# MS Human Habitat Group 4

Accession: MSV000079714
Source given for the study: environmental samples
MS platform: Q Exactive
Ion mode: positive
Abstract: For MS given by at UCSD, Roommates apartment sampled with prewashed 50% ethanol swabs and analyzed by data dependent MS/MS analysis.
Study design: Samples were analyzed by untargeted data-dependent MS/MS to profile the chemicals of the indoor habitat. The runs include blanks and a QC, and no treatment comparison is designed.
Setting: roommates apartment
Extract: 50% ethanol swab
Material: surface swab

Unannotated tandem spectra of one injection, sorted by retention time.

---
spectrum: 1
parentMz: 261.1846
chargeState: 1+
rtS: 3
masses: [261.1844,235.7787,205.1248,149.0230,133.0677,87.0449,84.9687]
heights: [100,2,9,20,2,3,2]

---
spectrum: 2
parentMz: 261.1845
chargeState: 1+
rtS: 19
masses: [261.1844,205.1255,169.1022,149.0232,116.0536]
heights: [100,11,2,29,4]

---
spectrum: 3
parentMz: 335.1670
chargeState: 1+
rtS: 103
masses: [335.1670,304.1442,303.1409]
heights: [44,16,100]

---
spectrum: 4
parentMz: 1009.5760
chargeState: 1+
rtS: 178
masses: [1009.5748,181.0521]
heights: [100,1]

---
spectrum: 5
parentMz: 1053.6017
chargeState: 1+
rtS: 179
masses: [1053.6010]
heights: [100]

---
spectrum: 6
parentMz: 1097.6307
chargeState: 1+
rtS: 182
masses: [1097.6276,81.0345]
heights: [100,1]

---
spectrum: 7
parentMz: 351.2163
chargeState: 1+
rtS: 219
masses: [351.2142,333.2056,293.1736,265.0855,209.1168,183.1040,149.0958,125.0962,123.0805,121.1013,111.0806,109.0662,107.0870,101.0600,99.0444,95.0869,93.0703,81.0704]
heights: [100,20,16,13,16,17,14,19,12,14,13,15,16,29,26,14,15,13]

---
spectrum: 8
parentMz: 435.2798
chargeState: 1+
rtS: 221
masses: [435.2762,417.2665,377.2317,335.1820,319.1518,251.1244,209.0805,181.0492,177.0546,167.0702,153.0906,125.0961,109.0651,107.0857,99.0443,95.0859,95.0496,89.0601]
heights: [100,3,5,5,3,3,4,3,3,5,3,3,3,3,3,4,3,3]

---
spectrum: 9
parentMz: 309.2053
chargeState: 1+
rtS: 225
masses: [309.2087,291.1997,275.2045,223.1322,205.1220,133.1011,127.1118,125.0961,123.0805,119.0857,109.1014,109.0651,107.0858,99.0808,99.0444,95.0859,93.0703,81.0704]
heights: [100,83,49,43,55,45,41,65,59,41,46,46,79,46,59,58,50,56]

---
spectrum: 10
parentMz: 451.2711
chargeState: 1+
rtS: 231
masses: [451.2679,433.2577,419.2397,309.1661,251.1248,235.0977,165.0907,137.0613,125.0977,123.0805,109.0651,107.0857,99.0455,95.0859,95.0497,93.0713,89.0602,81.0704]
heights: [100,8,4,7,4,4,5,6,7,6,4,4,5,5,5,4,4,4]

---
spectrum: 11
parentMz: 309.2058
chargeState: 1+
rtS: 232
masses: [309.2089,291.1941,275.2047,273.1845,151.1116,137.0960,125.0961,123.0804,121.1013,119.0856,109.1014,109.0651,107.0857,99.0808,99.0444,95.0859,93.0702,81.0704]
heights: [100,86,51,50,72,46,78,67,50,47,49,48,73,54,72,69,66,54]

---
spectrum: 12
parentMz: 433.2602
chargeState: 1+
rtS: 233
masses: [433.2624,377.2298,209.1163,209.0804,208.0729,181.0493,177.0544,167.0701,149.0594,125.0961,123.0804,109.0651,107.0857,99.0444,95.0858,91.0545,89.0602,81.0704]
heights: [100,14,9,13,9,18,9,14,10,10,8,8,10,13,9,12,10,11]

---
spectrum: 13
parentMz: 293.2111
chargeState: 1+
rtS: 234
masses: [277.2203,275.2046,151.1117,149.0959,133.1011,125.0960,123.0805,121.1013,119.0857,109.1014,107.0857,105.0702,99.0808,99.0444,95.0859,95.0495,93.0703,81.0704]
heights: [88,93,91,64,72,77,76,63,70,72,96,70,57,76,100,56,79,91]

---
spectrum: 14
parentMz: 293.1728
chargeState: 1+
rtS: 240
masses: [293.1770,275.2046,275.1676,233.1325,133.1010,123.0805,121.1013,119.0856,109.1014,109.0651,107.0857,105.0701,99.0808,99.0444,95.0859,93.0703,91.0546,81.0704]
heights: [100,33,31,47,35,36,30,29,30,31,42,37,29,37,46,48,44,35]

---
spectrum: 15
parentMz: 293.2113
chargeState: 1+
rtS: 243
masses: [293.2154,277.2204,275.2047,209.1172,163.1116,151.1116,149.0960,123.0807,121.1013,119.0857,109.1014,107.0858,99.0808,99.0444,95.0859,95.0495,93.0703,81.0704]
heights: [100,56,41,39,39,46,45,37,38,35,35,54,44,38,47,59,48,42]

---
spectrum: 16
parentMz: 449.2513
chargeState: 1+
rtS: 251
masses: [333.1003,245.1421,227.1311,193.1201,189.1144,137.0596,125.0977,123.0805,119.0857,109.1014,107.0859,99.0455,95.0860,95.0495,93.0712,91.0548,89.0602,81.0704]
heights: [77,54,87,81,54,89,100,60,58,54,71,66,71,58,59,61,64,76]

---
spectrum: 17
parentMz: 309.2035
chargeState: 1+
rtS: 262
masses: [293.2155,291.1942,275.2045,273.1890,137.0595,133.1011,125.0960,123.0804,121.1013,109.1013,109.0650,107.0857,105.0700,99.0807,99.0444,95.0859,93.0702,81.0704]
heights: [53,100,66,53,48,52,53,54,59,56,54,66,53,58,86,78,78,53]

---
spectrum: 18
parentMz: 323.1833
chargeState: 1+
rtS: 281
masses: [323.1880,289.2207,207.1384,153.0929,147.1186,145.1011,135.0804,125.0963,123.0805,121.1012,119.0857,109.1027,109.0650,107.0858,99.0818,95.0859,93.0703,81.0704]
heights: [100,9,7,13,10,9,11,7,9,8,7,9,7,12,8,12,12,10]

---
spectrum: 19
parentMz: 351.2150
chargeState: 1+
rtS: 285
masses: [351.2137,333.2062,271.2048,151.1121,133.1027,133.0859,125.0977,121.1012,109.1026,107.0870,105.0713,99.0808,99.0444,95.0869,93.0713,91.0548,89.0611,81.0712]
heights: [100,13,15,10,14,11,14,14,17,18,11,10,14,19,17,10,15,14]
